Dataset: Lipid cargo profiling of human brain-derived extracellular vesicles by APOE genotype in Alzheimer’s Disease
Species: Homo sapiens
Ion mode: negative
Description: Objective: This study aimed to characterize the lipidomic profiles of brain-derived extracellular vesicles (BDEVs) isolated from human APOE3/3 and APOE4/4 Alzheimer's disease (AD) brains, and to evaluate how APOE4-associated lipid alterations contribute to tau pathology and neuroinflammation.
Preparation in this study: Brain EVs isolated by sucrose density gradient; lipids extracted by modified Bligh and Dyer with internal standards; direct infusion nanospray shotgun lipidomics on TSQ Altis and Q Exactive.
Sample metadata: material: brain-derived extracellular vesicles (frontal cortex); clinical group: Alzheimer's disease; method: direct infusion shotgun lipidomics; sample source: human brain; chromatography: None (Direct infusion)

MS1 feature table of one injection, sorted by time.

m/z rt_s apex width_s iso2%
759.943 78 5.5e4 3 -
682.509 78 5.0e4 13 -
899.513 78 4.9e4 12 -
763.571 78 4.7e4 6 -
740.502 80 7.1e4 16 -
935.672 80 6.9e4 40 -
922.659 80 6.5e4 74 -
604.518 80 6.3e4 18 -
726.482 80 6.0e4 7 -
752.502 80 5.5e4 12 -
620.358 80 5.5e4 36 -
662.369 80 5.3e4 7 -
943.807 80 4.6e4 8 -
624.353 80 3.8e4 6 -
826.491 81 7.2e4 6 -
781.524 81 7.1e4 15 -
866.522 81 6.9e4 87 -
777.567 81 6.6e4 59 -
840.539 81 6.1e4 27 -
911.569 81 5.6e4 9 -
631.510 81 5.3e4 13 -
912.491 81 5.0e4 9 -
675.272 82 6.7e4 31 -
843.522 82 5.4e4 8 -
608.358 82 5.4e4 5 -
914.543 82 4.8e4 4 -
760.950 82 4.4e4 10 -
638.333 82 4.4e4 6 -
668.577 82 5.5e4 12 -
647.468 82 5.1e4 17 -
881.522 82 4.9e4 5 -
813.586 83 7.2e4 35 -
875.660 83 5.1e4 15 -
745.561 83 4.5e4 5 -
745.524 83 7.4e4 13 -
725.515 83 7.0e4 46 -
736.991 83 5.9e4 20 -
779.545 83 5.6e4 13 -
906.662 83 3.9e4 4 -
583.289 84 5.8e4 12 -
880.610 84 3.3e4 3 -
807.554 84 5.8e4 3 -
714.303 84 5.5e4 31 -
794.952 84 4.5e4 2 -
578.347 84 4.4e4 4 -
886.512 86 4.1e4 5 -
659.541 86 6.3e4 25 -
763.571 86 5.1e4 9 -
723.983 86 4.5e4 6 -
825.935 86 4.2e4 4 -
648.354 87 6.2e4 57 -
594.380 87 5.7e4 13 -
940.833 87 5.6e4 7 -
669.299 87 5.1e4 5 -
842.520 87 5.1e4 20 -
591.405 87 4.9e4 9 -
874.511 87 4.9e4 6 -
892.952 87 4.8e4 5 -
916.523 87 6.5e4 31 -
736.489 87 5.9e4 4 -
949.568 87 5.9e4 18 -
752.562 87 5.3e4 4 -
859.521 87 5.2e4 4 -
701.498 87 5.1e4 5 -
581.330 87 4.8e4 21 -
860.596 87 4.8e4 4 -
742.501 87 4.7e4 5 -
662.370 87 4.5e4 3 -
819.540 88 5.8e4 8 -
565.440 88 5.4e4 20 -
564.296 89 6.3e4 14 -
975.786 89 6.0e4 46 -
822.565 89 5.7e4 11 -
631.510 89 5.1e4 17 -
624.353 89 4.0e4 5 -
700.603 89 3.6e4 5 -
592.363 90 7.0e4 32 -
761.555 90 6.7e4 20 -
830.521 90 5.7e4 21 -
630.209 90 5.4e4 6 -
911.567 90 5.2e4 16 -
756.557 90 5.0e4 5 -
874.584 90 4.7e4 7 -
968.947 90 4.6e4 7 -
783.540 90 4.6e4 6 -
798.554 90 4.5e4 4 -
864.615 90 4.5e4 4 -
652.385 90 4.4e4 9 -
601.499 91 6.8e4 20 -
676.385 91 6.8e4 64 -
701.998 91 5.5e4 7 -
828.506 91 5.5e4 8 -
947.516 91 5.1e4 5 -
742.335 91 4.2e4 8 -
875.679 91 4.1e4 9 -
773.519 91 4.1e4 8 -
638.369 91 6.3e4 40 -
608.358 91 5.1e4 8 -
745.560 91 5.0e4 7 -
606.379 91 4.2e4 3 -
